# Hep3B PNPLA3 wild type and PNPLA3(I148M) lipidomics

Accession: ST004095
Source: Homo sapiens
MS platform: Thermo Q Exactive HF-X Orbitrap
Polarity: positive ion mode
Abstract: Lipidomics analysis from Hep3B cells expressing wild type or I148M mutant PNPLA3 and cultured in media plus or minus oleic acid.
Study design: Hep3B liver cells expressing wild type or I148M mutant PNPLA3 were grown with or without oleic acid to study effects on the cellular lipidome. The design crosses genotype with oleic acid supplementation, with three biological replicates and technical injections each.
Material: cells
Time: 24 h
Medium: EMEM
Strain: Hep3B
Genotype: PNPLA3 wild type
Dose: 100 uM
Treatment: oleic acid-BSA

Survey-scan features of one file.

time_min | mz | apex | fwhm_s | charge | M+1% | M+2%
9.84 | 852.559 | 5.2e6 | 7 | 1 | 53 | -
9.84 | 1787.119 | 2.8e6 | 4 | 1 | 100 | 54
9.84 | 736.346 | 1.6e6 | 7 | - | - | -
9.84 | 724.797 | 1.5e6 | 18 | - | - | -
9.84 | 577.510 | 8.8e5 | 7 | - | - | -
9.84 | 725.790 | 7.0e5 | 13 | - | - | -
9.84 | 1793.076 | 6.6e5 | 4 | - | - | -
9.84 | 282.279 | 6.2e5 | 127 | - | - | -
9.84 | 737.361 | 6.1e5 | 21 | - | - | -
9.85 | 907.530 | 5.7e6 | 8 | 1 | 61 | 22
9.85 | 730.598 | 1.5e6 | 21 | 1 | 54 | -
9.85 | 923.496 | 1.2e6 | 7 | 1 | 51 | -
9.85 | 858.591 | 9.8e5 | 21 | - | - | -
9.85 | 1770.092 | 8.1e5 | 5 | 1 | 146 | -
9.85 | 730.637 | 7.7e5 | 23 | - | - | -
9.87 | 549.487 | 7.9e6 | 19 | 1 | 39 | 10
9.87 | 930.516 | 5.6e5 | 5 | - | - | -
9.87 | 826.595 | 5.5e5 | 29 | - | - | -
9.88 | 721.502 | 1.4e6 | 15 | 1 | 38 | -
9.88 | 1670.058 | 6.7e5 | 4 | - | - | -
9.88 | 1619.038 | 6.3e5 | 6 | - | - | -
9.88 | 214.460 | 6.1e5 | 6 | - | - | -
9.90 | 743.540 | 5.9e5 | 40 | - | - | -
9.91 | 792.554 | 5.6e6 | 14 | 1 | 57 | 19
9.91 | 814.535 | 6.0e5 | 7 | 1 | 59 | -
9.93 | 928.591 | 3.1e6 | 5 | 1 | 55 | 17
9.93 | 599.504 | 2.4e6 | 15 | - | - | -
9.93 | 651.534 | 2.0e6 | 6 | 1 | 56 | -
9.93 | 806.496 | 1.5e6 | 8 | 1 | 48 | -
9.93 | 720.574 | 1.1e6 | 9 | - | - | -
9.93 | 756.476 | 9.3e5 | 11 | 1 | 55 | -
9.94 | 720.495 | 1.1e6 | 8 | - | - | -
9.94 | 911.567 | 6.8e5 | 9 | 1 | 76 | -
9.97 | 719.570 | 2.0e6 | 9 | - | - | -
9.99 | 778.536 | 7.0e6 | 16 | 1 | 52 | -
9.99 | 714.506 | 5.3e6 | 12 | 1 | 44 | -
9.99 | 536.504 | 6.3e5 | 14 | - | - | -
10.00 | 820.574 | 7.8e5 | 12 | - | - | -
10.00 | 722.570 | 6.8e5 | 23 | - | - | -
10.02 | 750.508 | 3.8e6 | 8 | 1 | 57 | -
10.02 | 878.575 | 3.0e6 | 7 | 1 | 47 | 26
10.02 | 861.547 | 1.2e6 | 5 | 1 | 49 | -
10.03 | 601.519 | 3.1e6 | 6 | 1 | 38 | 12
10.03 | 832.511 | 2.8e6 | 10 | 1 | 49 | -
10.03 | 800.591 | 7.5e5 | 9 | - | - | -
10.03 | 1620.049 | 7.2e5 | 5 | 1 | 85 | -
10.05 | 818.569 | 4.5e6 | 14 | 1 | 59 | -
10.05 | 738.531 | 2.1e6 | 9 | - | - | -
10.05 | 246.101 | 6.2e5 | 25 | - | - | -
10.06 | 764.548 | 2.8e6 | 11 | 1 | 37 | -
10.06 | 820.514 | 8.7e5 | 12 | 1 | 50 | -
10.06 | 794.507 | 6.5e5 | 31 | - | - | -
10.06 | 822.527 | 6.3e5 | 13 | - | - | -
10.08 | 715.574 | 4.2e6 | 14 | 1 | 50 | 11
10.08 | 781.489 | 1.2e6 | 13 | 1 | 74 | -
10.08 | 1590.074 | 8.6e5 | 7 | 1 | 100 | -
10.09 | 774.219 | 2.4e6 | 4 | - | - | -
10.09 | 786.969 | 2.4e6 | 4 | - | - | -
10.09 | 775.208 | 1.1e6 | 6 | - | - | -
10.09 | 787.982 | 1.1e6 | 12 | - | - | -
10.09 | 780.419 | 8.8e5 | 10 | - | - | -
10.09 | 803.037 | 7.6e5 | 10 | - | - | -
10.09 | 786.561 | 7.6e5 | 8 | - | - | -
10.09 | 1537.103 | 7.3e5 | 12 | - | - | -
10.09 | 780.712 | 6.9e5 | 7 | - | - | -
10.09 | 938.511 | 5.7e5 | 14 | - | - | -
10.11 | 1046.659 | 3.6e6 | 7 | 1 | 58 | 21
10.11 | 1041.704 | 3.3e6 | 8 | 1 | 65 | 26
10.11 | 824.591 | 2.4e6 | 11 | 1 | 46 | -
10.11 | 409.754 | 7.3e5 | 12 | - | - | -
10.12 | 836.544 | 4.8e6 | 10 | 1 | 43 | 17
10.12 | 818.509 | 3.5e6 | 11 | 1 | 58 | -
10.12 | 520.508 | 2.5e6 | 7 | 1 | 32 | -
10.12 | 1560.100 | 2.1e6 | 10 | 1 | 98 | 46
10.12 | 1006.668 | 1.8e6 | 5 | 1 | 72 | -
10.12 | 882.600 | 1.7e6 | 12 | 1 | 55 | -
10.12 | 870.523 | 9.9e5 | 11 | - | - | -
10.12 | 799.531 | 7.0e5 | 6 | - | - | -
10.12 | 864.508 | 6.9e5 | 8 | - | - | -
10.14 | 791.542 | 8.4e5 | 12 | - | - | -
10.15 | 835.588 | 1.4e6 | 10 | - | - | -
10.15 | 1536.102 | 7.6e5 | 12 | - | - | -
10.17 | 776.521 | 5.3e6 | 7 | 1 | 44 | -
10.17 | 814.560 | 3.6e6 | 7 | 1 | 40 | -
10.17 | 452.394 | 5.9e5 | 20 | - | - | -
10.17 | 805.052 | 5.4e5 | 8 | - | - | -
10.18 | 844.526 | 1.8e6 | 13 | - | - | -
10.18 | 1586.116 | 1.6e6 | 12 | 1 | 89 | 67
10.18 | 747.517 | 1.3e6 | 20 | 1 | 58 | -
10.18 | 792.046 | 6.6e5 | 7 | - | - | -
10.20 | 524.504 | 1.2e6 | 9 | 1 | 50 | -
10.21 | 813.304 | 1.2e6 | 12 | - | - | -
10.21 | 1612.130 | 7.9e5 | 10 | 1 | 124 | -
10.21 | 814.321 | 7.0e5 | 11 | - | - | -
10.21 | 800.908 | 5.9e5 | 13 | - | - | -
10.23 | 570.547 | 4.2e6 | 5 | 1 | 33 | -
10.23 | 1518.052 | 2.2e6 | 8 | 1 | 82 | 54
10.23 | 1476.003 | 1.8e6 | 5 | 1 | 103 | 47
10.23 | 799.917 | 1.5e6 | 10 | - | - | -
10.23 | 850.605 | 1.4e6 | 13 | 1 | 66 | -
